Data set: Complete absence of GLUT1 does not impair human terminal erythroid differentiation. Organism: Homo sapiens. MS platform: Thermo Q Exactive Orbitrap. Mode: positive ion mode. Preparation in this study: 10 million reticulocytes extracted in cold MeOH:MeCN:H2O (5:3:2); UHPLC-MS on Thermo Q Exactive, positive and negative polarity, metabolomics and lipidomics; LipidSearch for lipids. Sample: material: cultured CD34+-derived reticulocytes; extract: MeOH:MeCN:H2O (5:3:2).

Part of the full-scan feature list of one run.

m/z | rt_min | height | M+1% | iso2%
70.9587 | 1.21 | 7.6e3 | - | -
702.2125 | 1.23 | 1.6e4 | - | -
257.2472 | 1.23 | 1.4e4 | - | -
67.0551 | 1.23 | 1.2e4 | - | -
98.9619 | 1.23 | 8.4e3 | - | -
112.0397 | 1.23 | 8.0e3 | - | -
213.1595 | 1.24 | 9.3e3 | - | -
110.5221 | 1.24 | 9.2e3 | - | -
70.0741 | 1.24 | 8.5e3 | - | -
131.0702 | 1.24 | 7.2e3 | - | -
86.0071 | 1.25 | 2.0e4 | - | -
115.0393 | 1.25 | 1.2e4 | - | -
85.0655 | 1.25 | 9.6e4 | - | -
99.0142 | 1.26 | 4.3e4 | - | -
72.0287 | 1.26 | 1.4e4 | - | -
128.1071 | 1.28 | 1.9e4 | - | -
164.9299 | 1.28 | 1.7e4 | - | -
595.1355 | 1.28 | 1.6e4 | - | -
183.1017 | 1.28 | 1.1e4 | - | -
195.0989 | 1.28 | 1.0e4 | - | -
157.0132 | 1.28 | 7.5e3 | - | -
119.0857 | 1.28 | 7.4e3 | - | -
107.0496 | 1.29 | 9.0e3 | - | -
113.0350 | 1.29 | 8.1e3 | - | -
106.0503 | 1.30 | 9.7e3 | - | -
129.0547 | 1.30 | 7.9e3 | - | -
103.0394 | 1.30 | 7.7e3 | - | -
99.0446 | 1.31 | 4.6e4 | - | -
99.0142 | 1.31 | 3.6e4 | - | -
127.0754 | 1.31 | 2.2e4 | - | -
168.9895 | 1.31 | 1.2e4 | - | -
324.2165 | 1.31 | 9.4e3 | - | -
159.9457 | 1.31 | 8.3e3 | - | -
97.1017 | 1.32 | 1.6e4 | - | -
83.0498 | 1.32 | 9.4e3 | - | -
129.9791 | 1.33 | 1.1e4 | - | -
589.0434 | 1.33 | 8.2e3 | - | -
247.1286 | 1.35 | 5.3e4 | - | -
121.9718 | 1.35 | 3.6e4 | - | -
378.1325 | 1.35 | 2.2e4 | - | -
71.0864 | 1.35 | 1.3e4 | - | -
447.1166 | 1.35 | 1.1e4 | - | -
392.2871 | 1.36 | 3.9e4 | - | -
102.0135 | 1.36 | 3.1e4 | - | -
157.1222 | 1.36 | 3.0e4 | - | -
122.0195 | 1.36 | 2.2e4 | - | -
610.1834 | 1.36 | 1.5e4 | - | -
229.1796 | 1.36 | 1.0e4 | - | -
388.0221 | 1.36 | 1.0e4 | - | -
411.9724 | 1.36 | 1.0e4 | - | -
184.9607 | 1.36 | 9.5e3 | - | -
313.2731 | 1.36 | 8.9e3 | - | -
508.1883 | 1.36 | 8.7e3 | - | -
151.1480 | 1.36 | 8.4e3 | - | -
205.0858 | 1.37 | 1.8e4 | - | -
125.0026 | 1.37 | 1.2e4 | - | -
239.2367 | 1.37 | 1.0e4 | - | -
199.0752 | 1.38 | 7.4e4 | 15 | -
445.1196 | 1.38 | 3.9e4 | - | -
283.2627 | 1.38 | 2.2e4 | - | -
143.9967 | 1.38 | 2.1e4 | - | -
71.0500 | 1.38 | 9.8e3 | - | -
74.0690 | 1.38 | 9.4e3 | - | -
140.0706 | 1.38 | 7.6e3 | - | -
149.0233 | 1.38 | 1.9e5 | - | -
130.0080 | 1.38 | 8.8e4 | - | -
149.0448 | 1.38 | 8.0e4 | - | -
106.9923 | 1.38 | 4.1e4 | - | -
142.9619 | 1.38 | 2.6e4 | - | -
140.9820 | 1.38 | 2.5e4 | - | -
176.0133 | 1.38 | 1.6e4 | - | -
225.0427 | 1.38 | 1.6e4 | - | -
161.0027 | 1.38 | 1.5e4 | - | -
91.0579 | 1.38 | 1.4e4 | - | -
150.0141 | 1.38 | 1.3e4 | - | -
79.5203 | 1.38 | 1.3e4 | - | -
137.1324 | 1.38 | 1.3e4 | - | -
217.9598 | 1.38 | 1.2e4 | - | -
593.1569 | 1.38 | 1.1e4 | - | -
184.1444 | 1.38 | 1.0e4 | - | -
198.0007 | 1.38 | 9.3e3 | - | -
146.9612 | 1.38 | 8.3e3 | - | -
197.0596 | 1.39 | 1.0e4 | - | -
103.0506 | 1.39 | 9.1e3 | - | -
121.0287 | 1.39 | 8.8e3 | - | -
554.1753 | 1.40 | 1.9e4 | 57 | -
149.9665 | 1.40 | 1.5e4 | - | -
227.2003 | 1.40 | 1.3e4 | - | -
742.1947 | 1.40 | 1.3e4 | - | -
144.1381 | 1.40 | 1.2e4 | - | -
197.1535 | 1.40 | 8.0e3 | - | -
132.0036 | 1.41 | 2.0e4 | - | -
148.0184 | 1.41 | 1.8e4 | - | -
96.9615 | 1.41 | 1.5e4 | - | -
185.1535 | 1.41 | 1.5e4 | - | -
255.2316 | 1.42 | 3.2e4 | - | -
87.5063 | 1.42 | 1.3e4 | - | -
150.0444 | 1.42 | 8.8e3 | - | -
183.9887 | 1.42 | 8.7e3 | - | -
79.0186 | 1.43 | 2.2e5 | - | -
71.0299 | 1.43 | 7.1e4 | - | -
120.0238 | 1.43 | 6.0e4 | - | -
126.9721 | 1.43 | 6.0e4 | - | -
279.1588 | 1.43 | 5.7e4 | - | -
128.0194 | 1.43 | 4.9e4 | - | -
139.9632 | 1.43 | 4.8e4 | - | -
167.9770 | 1.43 | 4.8e4 | - | -
72.9379 | 1.43 | 4.7e4 | - | -
155.9743 | 1.43 | 3.6e4 | - | -
143.0395 | 1.43 | 2.6e4 | - | -
121.0843 | 1.43 | 1.9e4 | - | -
195.9935 | 1.43 | 1.3e4 | - | -
157.0861 | 1.43 | 1.3e4 | - | -
293.1743 | 1.43 | 1.1e4 | - | -
97.0289 | 1.43 | 1.1e4 | - | -
180.9896 | 1.43 | 1.1e4 | - | -
137.0596 | 1.43 | 8.5e3 | - | -
348.0697 | 1.43 | 8.3e3 | - | -
124.0587 | 1.43 | 7.7e3 | - | -
159.9691 | 1.44 | 1.6e5 | - | -
70.0134 | 1.44 | 1.5e5 | - | -
112.0873 | 1.44 | 1.4e5 | 6 | -
162.9980 | 1.44 | 1.2e5 | - | -
125.9864 | 1.44 | 1.1e5 | - | -
84.9604 | 1.44 | 7.4e4 | - | -
154.9668 | 1.44 | 5.5e4 | - | -
463.1300 | 1.44 | 2.8e4 | - | -
163.1147 | 1.44 | 2.4e4 | - | -
190.9928 | 1.44 | 1.7e4 | - | -
162.0018 | 1.44 | 1.2e4 | - | -
164.9949 | 1.44 | 1.1e4 | - | -
130.0169 | 1.44 | 8.1e3 | - | -
704.2108 | 1.44 | 7.1e3 | - | -
273.0906 | 1.45 | 5.1e4 | - | -
137.9868 | 1.45 | 3.1e4 | - | -
138.9859 | 1.45 | 3.0e4 | - | -
536.1648 | 1.45 | 2.4e4 | - | -
143.0702 | 1.45 | 1.4e4 | - | -
382.1430 | 1.45 | 1.4e4 | - | -
163.9979 | 1.45 | 1.1e4 | - | -
299.0789 | 1.45 | 1.1e4 | - | -
759.2213 | 1.45 | 1.1e4 | 76 | -
269.2107 | 1.45 | 1.0e4 | - | -
99.0142 | 1.45 | 4.2e4 | - | -
149.0597 | 1.45 | 1.5e4 | - | -
209.0919 | 1.45 | 1.1e4 | - | -
113.0349 | 1.45 | 7.9e3 | - | -
146.9800 | 1.46 | 7.2e3 | - | -
166.0862 | 1.47 | 1.9e5 | 10 | -
120.0810 | 1.47 | 1.6e5 | - | -
116.9664 | 1.47 | 5.0e4 | - | -
91.0281 | 1.47 | 1.0e4 | - | -
162.0760 | 1.47 | 6.7e3 | - | -
99.0141 | 1.48 | 3.9e4 | - | -
122.0603 | 1.48 | 9.4e3 | - | -
173.1171 | 1.48 | 7.5e3 | - | -
71.5303 | 1.49 | 1.0e4 | - | -
88.0238 | 1.50 | 4.8e4 | - | -
99.5316 | 1.50 | 1.5e4 | - | -
102.0343 | 1.50 | 8.8e3 | - | -
79.0550 | 1.50 | 7.9e3 | - | -
97.0100 | 1.50 | 1.0e4 | - | -
111.0096 | 1.50 | 7.8e3 | - | -
596.1361 | 1.50 | 7.0e3 | - | -
98.9561 | 1.51 | 1.2e4 | - | -
354.1291 | 1.51 | 9.9e3 | - | -
70.5151 | 1.51 | 7.9e3 | - | -
611.1840 | 1.51 | 7.4e3 | - | -
556.1722 | 1.51 | 6.8e3 | - | -
195.0989 | 1.52 | 1.2e4 | - | -
119.0818 | 1.52 | 8.4e3 | - | -
117.0912 | 1.52 | 7.6e3 | - | -
74.0690 | 1.53 | 7.7e3 | - | -
156.0420 | 1.55 | 1.4e4 | - | -
90.9772 | 1.55 | 1.0e4 | - | -
131.1068 | 1.56 | 1.2e4 | - | -
83.0223 | 1.56 | 1.1e4 | - | -
269.2472 | 1.56 | 6.3e3 | - | -
99.0141 | 1.57 | 3.4e4 | - | -
238.1294 | 1.57 | 8.2e3 | - | -
151.1117 | 1.57 | 1.4e4 | - | -
163.9649 | 1.57 | 1.2e4 | - | -
207.9851 | 1.57 | 1.1e4 | - | -
555.1757 | 1.57 | 1.1e4 | - | -
269.2835 | 1.57 | 1.0e4 | - | -
183.1378 | 1.57 | 9.2e3 | - | -
96.0562 | 1.57 | 8.8e3 | - | -
213.1483 | 1.57 | 8.7e3 | - | -
151.1480 | 1.57 | 8.3e3 | - | -
82.9456 | 1.57 | 8.3e3 | - | -
115.0869 | 1.57 | 8.2e3 | - | -
149.9528 | 1.58 | 1.7e4 | - | -
132.0767 | 1.58 | 1.1e4 | - | -
88.9691 | 1.58 | 1.0e4 | - | -
141.0658 | 1.58 | 9.1e3 | - | -
464.1301 | 1.59 | 1.1e4 | - | -
609.0915 | 1.59 | 8.5e3 | - | -
103.0507 | 1.59 | 8.2e3 | - | -
402.1300 | 1.60 | 1.9e4 | - | -
399.3464 | 1.60 | 1.6e4 | - | -
